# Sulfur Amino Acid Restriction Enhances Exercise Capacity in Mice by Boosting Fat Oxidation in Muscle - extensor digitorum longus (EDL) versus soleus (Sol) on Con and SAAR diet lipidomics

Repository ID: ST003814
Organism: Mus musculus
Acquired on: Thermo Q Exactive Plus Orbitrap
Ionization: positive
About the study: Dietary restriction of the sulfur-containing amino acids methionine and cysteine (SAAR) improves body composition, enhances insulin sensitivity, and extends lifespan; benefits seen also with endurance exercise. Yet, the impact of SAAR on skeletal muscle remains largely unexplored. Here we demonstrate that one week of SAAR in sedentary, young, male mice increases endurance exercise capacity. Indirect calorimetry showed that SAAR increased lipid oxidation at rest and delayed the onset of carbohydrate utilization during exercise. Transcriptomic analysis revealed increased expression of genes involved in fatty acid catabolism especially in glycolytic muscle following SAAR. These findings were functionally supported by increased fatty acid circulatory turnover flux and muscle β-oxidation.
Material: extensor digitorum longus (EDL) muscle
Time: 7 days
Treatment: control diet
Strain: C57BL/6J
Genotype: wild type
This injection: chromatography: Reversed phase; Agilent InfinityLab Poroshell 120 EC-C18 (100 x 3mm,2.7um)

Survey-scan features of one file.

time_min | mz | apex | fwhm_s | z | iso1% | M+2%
6.89 | 361.201 | 5.7e5 | 7 | - | - | -
6.89 | 794.453 | 5.4e5 | 38 | - | - | -
6.89 | 780.475 | 4.7e5 | 21 | - | - | -
6.89 | 724.449 | 4.0e5 | 17 | - | - | -
6.91 | 648.395 | 1.8e6 | 31 | 1 | 32 | -
6.91 | 532.348 | 1.7e6 | 52 | - | - | -
6.91 | 265.216 | 1.4e6 | 25 | - | - | -
6.91 | 344.279 | 1.0e6 | 10 | - | - | -
6.91 | 272.128 | 1.0e6 | 8 | - | - | -
6.91 | 311.200 | 7.8e5 | 10 | - | - | -
6.91 | 368.280 | 6.1e5 | 11 | - | - | -
6.91 | 620.401 | 5.1e5 | 25 | - | - | -
6.91 | 664.427 | 4.8e5 | 18 | - | - | -
6.91 | 686.396 | 4.5e5 | 8 | - | - | -
6.91 | 633.404 | 3.7e5 | 13 | - | - | -
6.91 | 766.459 | 3.1e5 | 15 | - | - | -
6.91 | 326.196 | 3.0e5 | 7 | - | - | -
6.93 | 674.505 | 6.4e5 | 11 | - | - | -
6.93 | 514.374 | 5.3e5 | 57 | - | - | -
6.93 | 762.464 | 3.7e5 | 38 | - | - | -
6.93 | 604.406 | 3.6e5 | 36 | - | - | -
6.93 | 608.401 | 3.2e5 | 7 | - | - | -
6.96 | 664.354 | 2.8e5 | 17 | - | - | -
6.96 | 792.438 | 2.6e5 | 8 | - | - | -
6.98 | 283.227 | 5.1e5 | 18 | - | - | -
6.98 | 454.353 | 4.5e5 | 43 | - | - | -
6.98 | 378.248 | 3.8e5 | 8 | - | - | -
6.98 | 381.263 | 3.4e5 | 13 | - | - | -
6.98 | 764.480 | 3.4e5 | 25 | - | - | -
6.98 | 554.369 | 2.5e5 | 20 | - | - | -
7.00 | 428.337 | 7.7e5 | 46 | - | - | -
7.00 | 478.280 | 4.7e5 | 11 | - | - | -
7.00 | 646.416 | 4.1e5 | 39 | - | - | -
7.00 | 708.454 | 3.1e5 | 18 | - | - | -
7.03 | 277.216 | 8.6e5 | 20 | - | - | -
7.03 | 383.279 | 8.4e5 | 10 | - | - | -
7.03 | 456.368 | 7.2e5 | 14 | - | - | -
7.03 | 414.228 | 4.9e5 | 6 | - | - | -
7.03 | 597.937 | 4.7e5 | 20 | - | - | -
7.03 | 368.316 | 4.4e5 | 13 | - | - | -
